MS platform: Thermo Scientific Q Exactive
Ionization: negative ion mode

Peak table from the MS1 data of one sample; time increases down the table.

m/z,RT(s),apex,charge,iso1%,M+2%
241.012,456,3.2e4,-,-,-
321.087,456,1.5e5,-,-,-
236.988,456,1.2e5,-,-,-
95.952,456,9.3e4,-,-,-
413.123,456,5.6e4,-,-,-
679.106,456,4.7e4,-,-,-
254.078,456,3.5e4,-,-,-
635.142,457,5.5e4,-,-,-
288.066,457,3.3e4,-,-,-
279.035,457,7.2e4,-,-,-
90.028,457,5.7e4,-,-,-
330.054,457,3.6e4,-,-,-
140.963,458,3.2e5,-,-,-
613.160,458,5.4e4,-,-,-
306.041,458,5.2e4,-,-,-
111.947,458,4.4e4,-,-,-
125.950,458,3.5e4,-,-,-
120.987,458,3.1e4,-,-,-
276.029,458,2.9e4,-,-,-
410.062,459,9.3e4,1,26,-
657.124,459,4.2e4,-,-,-
353.149,459,3.3e4,-,-,-
305.056,459,3.2e4,-,-,-
231.124,459,2.8e4,-,-,-
235.992,459,2.7e4,-,-,-
71.014,459,2.6e5,-,-,-
329.062,459,1.0e5,-,-,-
100.004,459,9.2e4,-,-,-
136.024,459,5.4e4,-,-,-
413.170,459,3.8e4,-,-,-
257.139,459,3.2e4,-,-,-
155.035,459,2.8e4,-,-,-
404.044,459,2.7e4,-,-,-
72.993,460,1.2e5,-,-,-
306.248,460,7.8e4,-,-,-
123.946,460,6.7e4,-,-,-
133.033,460,5.4e4,-,-,-
159.011,460,5.4e4,-,-,-
224.068,460,4.1e4,-,-,-
121.072,460,3.0e4,-,-,-
115.043,460,2.7e4,-,-,-
141.071,460,3.1e5,-,-,-
350.040,460,1.8e5,1,13,-
217.007,460,3.4e4,-,-,-
125.036,460,2.8e4,-,-,-
140.964,461,3.0e5,-,-,-
243.010,461,8.2e4,-,-,-
129.092,461,7.6e4,-,-,-
432.043,461,5.9e4,-,-,-
305.906,461,5.7e4,-,-,-
410.563,461,4.7e4,2,51,-
83.050,461,2.7e4,-,-,-
132.966,462,3.2e5,-,-,-
372.022,462,4.8e4,-,-,-
79.957,463,1.2e5,-,-,-
247.971,463,5.4e4,-,-,-
88.040,464,1.5e5,-,-,-
214.033,464,3.0e4,-,-,-
326.188,464,2.9e4,-,-,-
133.064,465,2.8e5,-,-,-
306.249,465,4.7e4,-,-,-
179.038,465,2.0e5,-,-,-
403.555,465,5.5e4,-,-,-
123.858,467,8.3e4,-,-,-
124.984,469,3.0e4,-,-,-
267.066,469,2.7e4,-,-,-
125.855,471,5.5e4,-,-,-
125.946,471,5.4e4,-,-,-
181.135,471,4.4e4,-,-,-
105.961,471,4.2e4,-,-,-
83.001,471,4.1e4,-,-,-
236.015,471,3.9e4,-,-,-
179.038,471,1.7e5,-,-,-
141.071,474,2.5e5,1,6,-
141.071,474,3.0e5,1,5,-
133.064,474,1.3e5,-,-,-
123.947,474,8.4e4,-,-,-
176.984,474,3.2e4,-,-,-
142.051,476,4.5e4,-,-,-
140.963,477,3.0e5,-,-,-
132.965,477,1.1e5,-,-,-
182.043,477,4.3e4,-,-,-
112.041,478,9.9e4,-,-,-
140.963,480,3.1e5,1,5,-
123.858,480,8.6e4,-,-,-
125.854,480,6.5e4,-,-,-
270.942,480,5.8e4,-,-,-
83.001,480,4.8e4,-,-,-
394.136,480,3.1e4,-,-,-
125.946,482,5.4e4,-,-,-
83.050,482,4.0e4,-,-,-
145.971,482,3.0e4,-,-,-
182.922,483,3.0e4,-,-,-
159.869,483,5.7e4,-,-,-
141.070,484,3.0e5,-,-,-
162.960,484,4.1e4,-,-,-
123.946,485,8.3e4,-,-,-
132.966,486,6.3e4,-,-,-
157.872,487,1.5e5,-,-,-
104.007,487,2.8e4,-,-,-
101.981,488,3.3e4,-,-,-
141.071,488,3.1e5,-,-,-
123.946,488,8.4e4,-,-,-
125.945,488,7.2e4,-,-,-
157.871,489,7.8e4,-,-,-
123.858,490,9.2e4,-,-,-
132.965,490,6.7e4,-,-,-
228.932,490,4.0e4,-,-,-
125.854,491,7.0e4,-,-,-
83.001,491,5.6e4,-,-,-
140.964,491,3.0e5,-,-,-
242.176,491,9.2e4,1,15,-
246.981,492,1.6e5,-,-,-
204.971,492,1.3e5,-,-,-
217.108,492,4.2e4,-,-,-
84.028,494,1.4e5,-,-,-
133.064,494,6.3e4,-,-,-
263.012,495,5.6e4,-,-,-
310.935,495,3.0e4,-,-,-
156.998,495,5.5e4,-,-,-
83.049,496,5.7e4,-,-,-
225.796,497,1.4e5,-,-,-
206.058,497,7.1e4,-,-,-
291.145,497,5.4e4,-,-,-
289.129,497,4.2e4,-,-,-
303.145,497,3.0e4,-,-,-
84.022,497,2.9e4,-,-,-
345.016,497,2.8e4,-,-,-
403.556,497,3.3e5,-,-,-
413.124,497,8.8e4,-,-,-
404.057,497,6.8e4,-,-,-
217.108,497,4.9e4,-,-,-
275.114,497,3.5e4,-,-,-
387.026,498,3.6e4,-,-,-
383.052,498,3.2e4,-,-,-
335.171,498,3.2e4,-,-,-
173.956,498,3.1e5,-,-,-
223.798,498,2.6e5,-,-,-
382.550,498,1.7e5,-,-,-
304.115,498,1.0e5,-,-,-
247.843,498,7.5e4,-,-,-
219.563,498,4.1e4,-,-,-
283.029,498,3.9e4,-,-,-
253.086,498,2.9e4,-,-,-
607.078,498,2.7e4,-,-,-
328.984,499,6.0e4,-,-,-
133.064,499,4.8e4,-,-,-
352.946,499,3.4e4,-,-,-
123.858,500,9.7e4,-,-,-
125.855,500,7.6e4,-,-,-
123.947,500,8.5e4,-,-,-
286.974,500,7.9e4,-,-,-
125.946,500,6.5e4,-,-,-
83.001,500,5.5e4,-,-,-
271.999,500,4.8e4,-,-,-
203.067,500,2.8e4,-,-,-
221.800,501,2.6e5,-,-,-
226.801,501,1.2e5,-,-,-
134.866,501,2.4e5,-,-,-
305.023,501,6.5e4,-,-,-
245.103,501,6.4e4,-,-,-
176.817,501,3.3e4,-,-,-
227.794,501,3.2e4,-,-,-
224.803,502,2.5e5,-,-,-
156.998,502,4.9e4,-,-,-
245.845,503,7.6e4,-,-,-
322.941,503,2.8e4,-,-,-
98.956,504,1.8e5,-,-,-
282.948,504,7.5e4,-,-,-
118.942,504,4.6e4,-,-,-
98.965,504,3.3e4,-,-,-
314.946,504,3.3e4,-,-,-
136.863,504,2.3e5,-,-,-
200.945,504,1.7e5,-,-,-
178.963,504,8.6e4,-,-,-
138.860,504,4.4e4,-,-,-
216.909,504,3.5e4,-,-,-
97.960,504,3.4e4,-,-,-
178.815,505,4.0e4,-,-,-
228.799,505,3.7e4,-,-,-
260.873,505,2.8e4,-,-,-
156.999,506,5.1e4,-,-,-
159.887,506,3.1e4,-,-,-
215.838,506,3.0e5,-,-,-
203.023,506,9.6e4,-,-,-
136.862,506,8.0e4,-,-,-
238.877,506,6.6e4,-,-,-
156.912,506,4.2e4,-,-,-
184.919,506,3.2e4,-,-,-
249.841,506,3.0e4,-,-,-
172.961,506,2.9e4,-,-,-
179.038,507,1.9e5,-,-,-
180.924,507,1.8e5,-,-,-
105.955,507,1.2e5,-,-,-
270.003,507,1.2e5,-,-,-
236.879,507,8.0e4,-,-,-
182.922,507,6.0e4,-,-,-
203.930,507,3.2e4,-,-,-
189.052,507,4.6e4,-,-,-
154.062,508,2.6e5,-,-,-
143.991,508,1.5e5,-,-,-
125.854,509,6.4e4,-,-,-
151.026,509,5.6e4,-,-,-
141.072,509,1.9e5,-,-,-
123.858,510,8.6e4,-,-,-
110.985,510,1.3e5,-,-,-
179.919,510,3.4e4,-,-,-
83.050,511,3.0e4,-,-,-
103.957,512,2.6e5,-,-,-
140.963,513,3.0e5,-,-,-
179.038,513,2.0e5,-,-,-
141.071,514,3.2e5,1,5,-
613.140,514,2.8e4,-,-,-
83.049,515,4.6e4,-,-,-
121.072,515,3.2e4,-,-,-
383.548,515,2.7e4,-,-,-
383.052,515,2.1e5,-,-,-
766.107,515,6.0e4,-,-,-
393.541,516,4.9e4,-,-,-
219.562,517,7.2e4,-,-,-
628.056,517,5.0e4,-,-,-
105.038,517,4.7e4,-,-,-
347.059,517,3.7e4,-,-,-
440.132,517,3.5e4,-,-,-
140.963,518,3.2e5,-,-,-
302.534,518,8.9e4,-,-,-
174.016,520,4.7e4,-,-,-
140.963,520,3.2e5,-,-,-
171.006,520,2.3e5,-,-,-
217.072,522,5.2e4,-,-,-
175.025,522,4.6e4,-,-,-
541.057,522,3.2e4,-,-,-
123.858,523,6.0e4,-,-,-
125.855,523,4.7e4,-,-,-
140.963,524,3.1e5,-,-,-
540.053,524,1.8e5,-,-,-
744.105,524,6.4e4,1,27,-
684.084,524,4.1e4,-,-,-
92.025,524,4.3e4,-,-,-
219.007,524,3.2e4,-,-,-
141.070,525,3.1e5,-,-,-
218.006,527,1.6e5,-,-,-
159.939,529,2.0e5,-,-,-
141.071,529,3.0e5,-,-,-
299.006,529,9.3e4,-,-,-
256.996,529,4.5e4,-,-,-
164.021,529,2.9e4,-,-,-
122.033,531,1.9e5,-,-,-
613.140,531,6.8e4,-,-,-
187.905,531,5.8e4,-,-,-
161.936,531,5.2e4,-,-,-
337.001,531,2.7e4,-,-,-
220.996,532,5.3e4,-,-,-
118.927,532,4.4e4,-,-,-
83.001,532,4.5e4,-,-,-
156.945,532,4.3e4,-,-,-
323.029,533,5.9e4,-,-,-
97.931,533,3.9e4,-,-,-
142.925,533,3.8e4,-,-,-
352.946,533,3.2e4,-,-,-
141.921,533,3.1e4,-,-,-
174.992,534,2.7e5,-,-,-
144.916,534,7.4e4,-,-,-
120.987,534,2.9e4,-,-,-
148.906,535,1.4e5,-,-,-
100.926,535,8.5e4,-,-,-
132.982,535,5.7e4,-,-,-
141.071,536,2.5e5,1,5,-
111.009,536,1.1e5,-,-,-
587.030,537,6.3e4,-,-,-
83.049,537,4.5e4,-,-,-
571.068,537,5.3e4,-,-,-
181.014,538,2.9e4,-,-,-
121.072,538,2.8e4,-,-,-
165.019,540,2.3e5,1,8,-
140.964,542,1.9e5,-,-,-
205.072,542,1.3e5,-,-,-
203.056,542,6.6e4,-,-,-
123.858,542,2.8e4,-,-,-
175.061,543,1.1e5,-,-,-
280.957,543,3.8e4,-,-,-
215.056,543,2.8e4,-,-,-
191.056,544,8.4e4,-,-,-
198.954,544,5.8e4,-,-,-
161.046,544,2.5e5,-,-,-
98.972,544,2.0e5,-,-,-
173.045,544,1.2e5,-,-,-
189.040,544,7.2e4,-,-,-
131.035,546,2.5e5,-,-,-
141.071,546,2.0e5,-,-,-
96.976,546,1.7e5,-,-,-
297.107,546,6.5e4,-,-,-
83.049,546,4.3e4,-,-,-
304.061,546,5.0e4,-,-,-
156.997,546,4.3e4,-,-,-
257.114,547,2.9e4,-,-,-
179.038,549,2.0e5,-,-,-
123.027,549,7.4e4,-,-,-
177.040,549,7.1e4,-,-,-
156.895,549,3.2e4,-,-,-
162.893,549,5.4e4,-,-,-
240.871,549,3.5e4,-,-,-
159.894,550,3.5e4,-,-,-
148.906,551,8.3e4,-,-,-
160.893,551,3.7e4,-,-,-
175.025,551,9.4e4,-,-,-
83.001,552,4.0e4,-,-,-
169.985,553,3.0e4,-,-,-
166.975,553,3.0e5,-,-,-
141.071,553,1.9e5,-,-,-
116.969,553,3.5e4,-,-,-
179.038,554,2.1e5,-,-,-
135.895,554,7.1e4,-,-,-
259.022,554,6.3e4,-,-,-
142.925,554,6.1e4,-,-,-
448.004,554,5.5e4,-,-,-
265.043,554,4.0e4,-,-,-
192.911,554,3.4e4,-,-,-
117.929,554,3.0e5,1,7,-
195.906,554,9.1e4,-,-,-
118.927,554,8.0e4,-,-,-
156.945,554,6.6e4,-,-,-
216.854,554,4.1e4,-,-,-
162.931,554,3.1e4,-,-,-
247.057,554,2.9e4,-,-,-
171.911,555,6.6e4,-,-,-
136.892,556,1.7e5,-,-,-
115.921,556,9.9e4,-,-,-
161.936,556,9.0e4,-,-,-
132.900,556,3.4e4,-,-,-
114.934,556,1.3e5,-,-,-
161.914,556,7.0e4,-,-,-
236.953,556,6.6e4,-,-,-
174.934,556,5.5e4,-,-,-
132.924,556,3.1e4,-,-,-
140.963,558,2.0e5,-,-,-
505.979,558,1.6e5,1,10,-
252.988,558,6.1e4,-,-,-
83.001,558,4.4e4,-,-,-
527.961,558,3.2e4,-,-,-
338.067,561,4.3e4,-,-,-
410.564,563,1.1e5,2,25,-
141.070,564,2.0e5,-,-,-
148.906,566,8.1e4,-,-,-
179.038,568,2.1e5,-,-,-
136.863,568,4.3e4,-,-,-
120.987,569,3.1e4,-,-,-
148.906,570,7.4e4,-,-,-
425.081,571,7.8e4,-,-,-
161.009,573,2.8e4,-,-,-
289.115,573,6.2e4,-,-,-
156.999,574,7.3e4,-,-,-
190.935,576,8.2e4,-,-,-
140.963,576,1.9e5,-,-,-
179.038,577,2.3e5,-,-,-
122.033,577,2.0e5,-,-,-
184.098,577,1.4e5,-,-,-
106.041,577,1.4e5,-,-,-
124.052,577,1.3e5,-,-,-
193.024,577,1.2e5,-,-,-
88.040,577,1.1e5,-,-,-
118.051,577,8.7e4,-,-,-
173.009,577,8.2e4,-,-,-
108.046,577,7.4e4,-,-,-
387.551,577,6.7e4,-,-,-
86.025,577,6.0e4,-,-,-
110.025,577,5.2e4,-,-,-
122.061,577,5.2e4,-,-,-
97.041,577,5.0e4,-,-,-
125.036,577,4.9e4,-,-,-
124.040,577,4.3e4,-,-,-
140.035,577,3.7e4,-,-,-
165.067,577,3.1e4,-,-,-
140.072,577,2.8e4,-,-,-
168.067,577,2.8e4,-,-,-
102.056,577,1.3e5,-,-,-
205.035,577,5.5e4,-,-,-
766.066,577,3.2e4,-,-,-
184.986,578,1.6e5,-,-,-
744.084,579,2.8e5,1,24,-
121.072,579,3.4e4,-,-,-
83.001,579,3.3e4,-,-,-
601.009,580,6.6e4,-,-,-
294.993,580,2.2e5,1,8,-
113.025,580,1.4e5,-,-,-
175.025,580,1.3e5,-,-,-
289.512,580,7.8e4,-,-,-
191.104,580,7.7e4,-,-,-
300.001,580,5.4e4,-,-,-
323.029,580,4.1e4,-,-,-
337.040,581,5.8e4,-,-,-
184.002,581,5.3e4,-,-,-
140.977,581,4.1e4,-,-,-
194.937,582,5.0e4,-,-,-
158.925,582,4.8e4,-,-,-
265.043,583,1.3e5,-,-,-
293.997,583,5.2e4,-,-,-
262.032,583,4.6e4,-,-,-
136.863,583,2.9e4,-,-,-
196.976,583,7.5e4,-,-,-
